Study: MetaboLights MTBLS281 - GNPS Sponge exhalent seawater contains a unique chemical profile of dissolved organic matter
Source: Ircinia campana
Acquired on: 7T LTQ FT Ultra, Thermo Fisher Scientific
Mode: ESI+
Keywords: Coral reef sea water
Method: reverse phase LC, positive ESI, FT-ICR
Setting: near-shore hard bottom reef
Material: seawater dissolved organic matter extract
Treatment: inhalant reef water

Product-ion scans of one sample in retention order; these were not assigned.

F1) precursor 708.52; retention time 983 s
691.6141:7 690.9890:55 690.0649:100 680.2657:7 679.4070:10 676.1881:11 673.1948:10 668.2193:11 664.2552:9 662.2555:8 661.5958:6 654.6473:18 646.3148:8 645.0756:10 621.0695:5 610.3940:6 604.7165:5 555.0214:13 542.0589:6 518.3903:6 517.0311:7 502.2288:10 414.2849:9 377.1489:7 372.0635:5 371.3994:8 333.3780:12 268.2147:7

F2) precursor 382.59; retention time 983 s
366.3400:7 365.1100:65 364.1798:100 360.1701:4 355.3383:8 354.0248:6 351.0872:6 350.0250:9 346.3763:5 341.2112:14 340.0266:7 338.9512:11 337.9910:8 337.0791:44 336.0898:4 326.2857:4 321.9335:3 301.1944:3 298.3085:3 292.2093:4 282.2010:5 271.3364:7 255.1363:4 254.1758:7 247.2162:5 243.9067:6 216.1387:3 190.2270:3

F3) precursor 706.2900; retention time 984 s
691.0065:25 689.2474:33 688.0057:100 687.4298:8 678.3852:11 677.1498:12 676.4052:7 670.2731:21 662.5409:11 661.7482:33 660.7017:8 645.9574:14 644.3354:23 642.2321:8 632.6707:7 630.6263:6 628.2255:9 622.4100:12 593.3683:6 584.8797:16 562.4211:9 519.2043:6 462.5307:8 433.8728:6 397.2180:9 376.9516:12 365.1679:11 254.1027:21

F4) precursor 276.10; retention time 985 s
276.1020:51 264.9474:4 261.0070:11 259.2472:6 258.1806:100 257.0399:2 249.1473:6 248.1776:30 247.1163:9 240.2796:4 234.2289:13 230.1870:17 220.1317:8 211.9593:4 206.1755:11 205.2131:15 191.1810:9 174.9497:7 161.1199:4 159.1097:3 158.0297:4 147.9970:5 141.1146:5 136.1580:3 135.1331:2 134.1234:5 106.8604:3 82.1123:3

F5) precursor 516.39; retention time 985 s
507.2324:3 499.2454:54 498.1488:100 488.2744:14 481.1795:14 480.1664:17 475.2992:7 474.3071:6 473.2334:4 472.0750:17 471.1068:10 463.5683:3 458.2350:5 457.2342:4 453.3238:5 452.2571:6 442.2890:4 438.8807:6 430.7249:12 418.2406:4 397.2817:5 389.1863:7 388.2367:4 371.2684:9 301.9531:3 288.9839:3 273.2438:4 250.1528:4

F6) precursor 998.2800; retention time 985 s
980.8649:31 980.3454:38 979.5312:80 961.4595:25 952.5128:27 949.1501:100 937.3727:10 915.3267:31 853.4742:39 835.3046:10 779.6735:27 736.4816:42 607.3024:15 511.2500:7 501.0000:7

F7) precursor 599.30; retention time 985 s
590.9158:7 582.2224:20 581.1121:100 580.4235:21 570.7435:7 564.0959:8 563.2751:22 556.8160:4 556.2407:8 555.4716:12 554.9684:8 553.2129:9 552.1236:6 549.3473:4 540.3876:5 537.2097:5 535.3545:11 525.5548:4 519.2804:15 517.4478:4 503.4283:5 500.3243:3 454.8733:5 453.4370:4 396.4027:4 357.2131:7 349.1604:4 291.3120:5

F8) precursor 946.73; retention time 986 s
929.1031:13 928.1729:100 915.9513:21 909.9899:24 902.3604:28 898.4523:4 880.7538:15 864.3206:15 849.9604:8 840.4493:5 819.9937:7 816.3890:3 788.1024:9 680.0399:4 635.1160:10 612.1154:4 541.9024:8 471.1373:5 355.8446:8

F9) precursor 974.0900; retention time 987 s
955.1283:100 943.0116:6 937.2928:13 936.7107:6 928.1161:5 911.6465:11 893.5995:14 885.1797:7 875.2747:4 801.1708:5 717.3718:2 703.2002:2 691.0825:9 650.2985:5 624.4481:11 609.1068:3 599.5803:13 596.1222:5 475.4015:22 427.0547:10 332.7021:3

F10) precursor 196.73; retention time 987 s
182.1275:15 181.0318:7 180.0922:7 179.1643:100 178.1681:68 175.1440:4 169.1693:21 168.2064:35 160.9317:11 154.9374:54 154.0921:40 153.1446:10 152.0272:17 150.9732:31 150.0603:9 143.1479:6 141.0444:32 137.8296:9 137.0502:16 136.0385:8 135.0381:9 133.1281:10 119.1345:5 109.0934:6 107.0176:6 97.9818:4 94.9732:26 82.8859:6

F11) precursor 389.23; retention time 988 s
372.2822:5 371.1858:63 361.2410:3 359.1192:4 357.1190:5 353.0966:13 345.2494:9 344.1274:4 343.1587:13 335.1954:5 327.0838:3 325.2456:3 307.2997:3 297.2317:5 287.1581:2 259.1415:13 219.1912:4 209.1200:86 193.1697:7 191.1389:2 181.0778:100 180.0870:12 179.0414:6 166.0732:7 165.1097:3 163.1250:3 153.1452:5

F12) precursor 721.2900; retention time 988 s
704.0866:11 703.2424:100 702.5191:14 686.4421:31 685.2154:54 678.2537:11 677.2134:24 675.1186:14 667.3650:14 655.6794:7 649.5194:7 645.2255:7 641.2367:15 622.1655:8 619.3902:8 615.7928:15 589.0596:10 559.2338:6 544.4167:11 479.1469:8 457.3253:9 452.5244:9 443.2393:7 401.8308:10 374.9868:8 354.3117:9 347.3856:8 333.2538:95

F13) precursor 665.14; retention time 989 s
648.1205:6 647.2142:100 646.0694:38 634.3210:13 629.2202:8 628.5730:27 621.3159:26 620.4232:6 619.7032:7 619.0535:10 617.0701:6 615.4409:6 612.4137:4 604.0260:9 603.1760:6 601.4965:8 586.1017:9 583.2673:8 547.3077:4 542.5094:3 537.4036:6 509.3100:5 507.5958:4 495.0982:7 438.3932:5 434.1717:4 406.3053:4 306.1339:6

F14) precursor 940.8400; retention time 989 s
922.1934:100 912.1958:5 909.8507:9 904.3243:18 903.6379:2 902.1128:8 901.2854:4 900.0775:8 897.6068:13 896.3793:11 889.2379:10 884.3743:16 876.0748:5 875.0259:9 860.3793:4 852.3843:3 830.1734:9 778.4725:7 768.1324:13 763.2290:11 656.2776:4 603.2814:5 580.9646:2 550.3738:5 501.3209:6 443.0603:8 359.8420:8

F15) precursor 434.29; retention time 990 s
417.0602:14 416.1853:28 415.4256:2 399.1423:5 398.1032:8 390.3031:3 389.1689:100 388.2643:2 371.0135:3

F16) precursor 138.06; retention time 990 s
120.9027:12 119.9318:36 110.1057:42 109.0439:7 96.0441:100 93.0335:8 82.1165:6 69.0952:7 56.0712:15

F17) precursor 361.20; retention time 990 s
344.0646:4 343.0887:100 342.2132:17 333.1037:4 330.9000:5 325.2287:11 317.1201:5 316.3552:3 315.1288:18 313.3015:3 301.0652:5 299.0703:3 297.2445:7 287.2654:3 272.9820:8 265.1512:3 255.2017:4 245.1483:3 227.1331:2

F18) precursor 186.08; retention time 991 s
171.0482:3 169.0066:2 168.0034:100 157.8190:7 155.8526:2 153.8827:2 143.9322:24 142.9904:2 141.9566:8 139.9560:8 138.0596:9 126.9511:9 126.0456:34 123.9616:2 111.9082:3 59.9322:3

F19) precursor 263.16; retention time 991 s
248.0917:2 246.0555:4 245.0999:100 235.1415:7 231.1132:3 227.1640:11 221.1622:8 219.0329:3 217.1087:18 215.1570:2 207.1021:10 205.0499:3 203.0162:15 201.0792:2 199.0822:3 193.2426:2 189.0700:8 187.2337:3 185.2344:3 179.1586:4 175.0776:5 171.0353:2 161.0461:5 159.0736:2 149.0831:3 147.1269:4 137.1641:8 135.0968:4

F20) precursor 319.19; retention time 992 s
301.9786:5 301.1239:100 291.0262:7 289.1141:3 283.1721:16 277.0565:3 275.1375:6 273.0864:17 261.0750:4 259.0164:6 255.2233:5 244.7842:4 242.9100:3 241.1517:5 227.1553:3 213.2407:3 202.9597:3 199.1777:4 197.0711:2 181.1236:3

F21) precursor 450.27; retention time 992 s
441.7327:5 432.9917:100 432.0177:64 431.1340:5 419.2551:2 415.1525:75 414.1903:21 412.0526:2 407.0765:7 406.1961:5 405.1783:18 404.0986:10 403.1820:5 396.9893:3 396.3704:4 387.1812:10 386.3886:2 358.0387:5 310.1219:3 279.2511:2 144.9951:2

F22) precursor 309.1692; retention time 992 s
292.0491:6 291.0082:100 289.9850:3 281.0583:10 277.1480:5 273.0305:17 267.1180:5 265.0412:5 263.0011:15 255.2254:2 251.1642:3 249.0716:12 247.1437:3 245.0842:3 235.0838:2 231.0359:22 227.0404:3 213.0789:6 203.1038:2 189.0107:4 185.0517:2 177.0327:3 161.0770:2 109.0933:2

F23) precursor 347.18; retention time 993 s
329.0737:100 311.0832:15 303.2146:3 301.1593:12 287.2788:4 285.1358:3 283.1222:5

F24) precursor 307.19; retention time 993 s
289.9826:4 289.0595:100 288.1770:4 279.0938:6 277.3314:3 275.1077:4 271.0469:14 265.1295:3 263.1167:4 261.0821:17 250.9828:3 249.0676:10 247.0118:6 245.0969:2 243.1715:4 237.0697:3 233.1527:2 231.1251:5 228.9949:2 219.1561:3 207.2598:2 195.0771:6

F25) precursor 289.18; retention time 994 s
271.8956:3 271.0557:100 261.1587:7 259.1088:3 253.1305:10 247.1780:7 245.0577:6 243.1045:13 233.1761:4 231.2322:5 229.1485:13 227.1124:2 225.1933:4 215.1908:2 205.0352:2 186.9923:6 173.0641:2 161.0424:3 159.1754:2 144.8241:2 137.0711:3

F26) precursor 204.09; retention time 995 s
186.9674:4 185.9841:100 175.9825:11 167.9326:31 161.9972:3 160.9417:3 159.9696:4 158.1409:7 148.0158:3 145.9869:3 144.0445:7 137.9333:13 125.9884:73 83.9892:3

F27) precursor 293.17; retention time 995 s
276.2448:4 275.1227:100 265.0581:10 263.1296:4 261.0953:4 257.2246:21 251.2271:7 249.1597:5 248.1482:2 247.1364:22 245.1280:3 236.9265:3 233.0843:9 231.2833:3 229.1879:8 220.0848:6 219.1635:9 210.1700:3 205.0793:2 203.2153:3 195.1382:2 183.1393:2 165.0634:4

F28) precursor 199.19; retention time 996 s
185.0436:5 183.9055:11 182.0760:43 180.9756:100 171.1301:21 170.1727:4 167.1321:11 158.1010:7 157.0889:15 153.1291:11 143.0373:10 139.1078:6 129.1405:5 128.0829:4 124.1629:5 121.0485:5 114.1018:4 107.9202:8 107.0952:7 98.1027:9 96.8892:12 95.9500:5 95.0473:9 84.0291:7 83.0818:10 81.0898:5 70.0273:7 69.0180:6

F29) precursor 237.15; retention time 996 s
220.0613:4 219.0437:100 209.2455:6 206.9570:2 201.0023:10 195.2174:9 193.1464:4 192.0943:5 191.0285:15 181.0868:4 179.1301:7 178.1178:5 177.0912:15 173.0880:4 165.1236:2 163.0821:6 159.0961:3 153.0938:4 139.0736:2 137.1322:2

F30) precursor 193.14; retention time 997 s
174.9730:28 164.9794:5 151.0231:6 147.0219:3 119.9634:100 118.8907:62 100.0006:2

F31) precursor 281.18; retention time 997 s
264.1592:3 263.0076:100 253.0714:6 251.1900:8 248.9590:5 247.1392:2 245.1306:14 239.0720:3 238.1034:2 236.1834:4 235.0612:14 233.2203:2 225.0355:3 222.0122:4 221.1555:10 219.2008:4 217.1873:3 211.1755:3 209.0994:2 207.0573:6 203.1180:3 192.9916:4 166.9104:3 165.0452:2 163.0314:2 109.0379:3

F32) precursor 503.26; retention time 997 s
486.1295:9 485.1170:100 475.3542:4 474.7677:2 473.0168:3 467.1406:25 460.2802:2 459.0257:5 458.2267:3 457.1314:15 455.0382:6 449.3038:6 444.0541:3 443.1349:4 441.2228:3 439.1609:5 429.3743:3 423.2326:5 379.0031:2 375.2389:4 348.7345:2 288.8210:2

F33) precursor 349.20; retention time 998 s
331.1366:100 330.1563:2 321.0882:6 319.1993:3 317.1498:3 313.1609:16 307.1188:3 305.1967:4 304.3363:3 303.1930:11 301.1800:4 295.2054:3 289.1382:6 287.1912:3 285.1236:6 275.2446:3 267.1998:3 259.0460:2 215.2063:2 153.0532:2

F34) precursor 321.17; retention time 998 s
304.1165:3 303.0691:100 293.1138:7 288.9792:2 285.2101:17 278.9991:5 277.0142:8 276.1292:4 275.1206:17 267.1984:5 265.0995:3 262.9991:7 261.2040:4 259.0876:2 257.1508:9 245.2031:3 243.0983:3 237.1321:2 233.1338:5 227.1529:3 203.1737:3 189.1648:2

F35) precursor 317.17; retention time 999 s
299.1339:100 289.1812:7 287.2453:4 281.2811:11 275.1815:7 272.1466:3 271.0701:21 261.1425:3 259.0416:3 257.0573:9 255.2203:4 253.1318:6 251.1909:2 249.0488:7 245.2212:4 242.9834:6 241.0610:3 239.0904:3 233.0805:3 231.1680:4 217.1155:3 205.1303:3 201.1376:2 193.1554:2 183.2031:3 177.1396:3 174.9991:3 149.0849:3

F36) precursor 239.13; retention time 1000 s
221.9502:3 221.0182:100 211.1520:3 203.2044:5 197.0180:18 195.1179:2 194.1829:2 193.1034:11 183.0702:2 181.1360:9 179.0967:94 177.0679:3 168.9861:3 151.1934:2

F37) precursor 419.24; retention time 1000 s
402.1216:8 401.0453:100 391.1533:5 389.3789:4 384.2155:6 383.0770:22 375.1073:3 374.2696:4 373.0954:18 371.1653:5 359.1908:4 357.3777:4 356.2825:7 355.0870:10 347.3275:2 345.2238:3 341.1945:3 339.0511:3 331.2284:2 319.2359:2 301.0822:2 291.3371:2 237.1185:2 211.1018:3

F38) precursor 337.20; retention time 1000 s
320.0935:10 319.0503:100 309.1435:6 307.0719:2 305.1917:9 301.1638:14 295.1132:4 293.1863:2 292.1940:2 291.2274:13 283.1525:3 281.2029:2 279.2086:3 277.0746:9 275.1625:2 273.1097:5 267.1677:2 259.1045:3 249.0772:5 235.0908:23 231.1837:3 207.2444:3 151.1101:2 122.9181:2

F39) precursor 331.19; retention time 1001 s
313.1208:100 312.1451:3 303.1049:8 301.3493:5 300.8248:2 299.2013:5 295.1429:12 287.0355:4 286.1732:3 285.0612:20 277.0353:2 271.1087:9 269.2842:3 267.1909:7 257.1557:2 253.1016:2 243.0227:3 233.1797:4 227.1998:4 215.1707:2 203.0097:44 201.2182:2

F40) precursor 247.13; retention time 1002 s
232.1425:3 230.1692:5 229.0200:100 219.0098:19 217.0002:5 215.0331:3 211.2062:9 204.9880:15 203.1531:8 202.0677:4 201.1158:16 191.1159:16 189.1236:3 188.0734:2 187.1416:9 185.1624:4 176.9970:5 175.2103:3 173.1089:6 165.0753:4 162.9491:14 159.1442:5 150.9964:2 145.1224:3 136.9807:5 120.9772:4 118.9482:3 108.9657:5

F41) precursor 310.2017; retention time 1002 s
295.2953:3 293.0740:37 292.0274:100 283.1970:5 282.1058:14 281.3098:3 280.1821:4 275.2399:9 274.2568:25 268.9666:5 268.1788:18 266.1066:6 265.2439:23 264.1169:17 255.2162:2 254.1400:6 253.2072:3 252.2900:5 247.1246:4 246.2427:4 242.8785:3 239.8307:5 232.0945:3 230.2167:5 222.0030:5 205.0823:3 196.0849:5 185.1990:3

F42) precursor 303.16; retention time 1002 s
286.0673:4 285.1672:100 284.2706:4 275.0555:5 273.0216:3 267.1787:12 261.0718:12 260.1631:4 259.1016:5 258.1173:3 257.0820:20 245.2202:5 243.0409:9 241.0391:7 239.2102:5 231.1294:2 227.1964:4 225.2319:3 219.0679:4 215.1324:3 205.0378:8 203.1345:3 197.0594:3 189.0941:3 187.2297:4 171.0248:4 160.9639:4 150.9368:2

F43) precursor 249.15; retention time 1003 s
234.0566:3 232.0853:4 231.0593:100 221.0681:8 219.2141:2 213.0240:10 207.1054:8 205.0256:5 203.0907:19 193.0631:3 189.0761:14 187.0027:2 185.0348:4 177.0826:2 175.1069:4 161.0129:3 152.9815:2 132.9917:3

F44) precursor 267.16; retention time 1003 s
250.0478:7 249.0649:100 239.1139:10 231.1348:10 225.2373:8 223.1651:3 222.1487:3 221.0657:14 213.2309:2 211.0726:5 209.1047:4 208.1535:3 207.0434:12 203.0796:4 199.1428:3 197.0063:2 195.0942:3 192.9913:4 189.1336:3 175.0752:2 165.0019:3 138.9872:2

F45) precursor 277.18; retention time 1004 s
262.1715:4 260.1822:3 259.0540:100 249.0600:41 247.0613:2 241.0739:5 235.1345:6 232.7881:3 231.0719:15 221.0861:3 217.1120:6 215.1513:3 213.1936:3 205.0815:3 203.1165:4 199.0395:2 191.0128:2

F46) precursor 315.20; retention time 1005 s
297.7791:9 297.0524:100 287.0110:16 285.0393:5 282.9485:3 279.1212:23 273.0255:4 271.0594:10 270.1269:3 269.0590:18 260.9852:5 259.1198:5 257.0044:4 255.0980:14 253.1361:6 251.1915:4 245.0975:3 243.1885:4 241.0223:12 239.1878:4 235.0666:4 227.0241:4 221.2271:3 215.0892:6 213.2083:6 185.0174:4 183.1715:3 174.8447:3

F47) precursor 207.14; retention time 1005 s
192.1061:3 189.0203:42 178.9323:13 171.0475:3 166.0847:4 164.9934:100 161.0525:9 150.9954:3 148.9866:6 147.0826:8 137.1792:5

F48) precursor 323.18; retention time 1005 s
306.1193:5 305.0528:100 295.1491:8 291.0800:7 287.0819:17 281.0460:3 280.1111:2 278.9682:6 278.1188:3 277.1815:11 275.1015:2 269.1741:6 263.0472:13 261.1924:4 259.2279:5 249.2883:2 247.2190:2 245.2692:2 241.1858:2 239.1058:2 235.2687:3 208.9342:3 207.1830:3 203.2193:2 194.9128:3 173.0777:2

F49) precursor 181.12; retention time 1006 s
166.0588:8 164.1034:9 163.0333:100 153.0746:13 145.0644:17 139.8437:4 139.0161:20 137.0219:5 134.9900:86 124.9937:7 123.0217:6 121.0197:15 119.0051:4 111.0527:2 107.0584:17 95.0371:13 93.0298:2 80.9595:3

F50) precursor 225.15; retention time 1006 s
210.1157:7 207.9531:8 206.9816:100 205.9182:3 197.0074:11 196.1785:3 193.0560:2 189.0965:23 183.9910:4 183.0543:8 181.9731:5 181.1253:5 179.1302:17 169.1161:5 167.0261:2 166.1227:2 165.0853:8 161.1395:7 155.1259:2 151.0585:4 149.0684:5 147.1213:3 122.9188:2 109.0397:3 101.1325:2 94.9540:4

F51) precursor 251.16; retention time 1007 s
234.0624:6 233.0261:100 223.1732:8 221.0583:3 219.1077:3 215.2049:8 209.0797:6 207.0197:5 205.0326:19 195.0635:3 193.1047:20 192.1114:2 191.0566:7 189.0942:2 187.0679:4 177.1423:3 173.0940:5
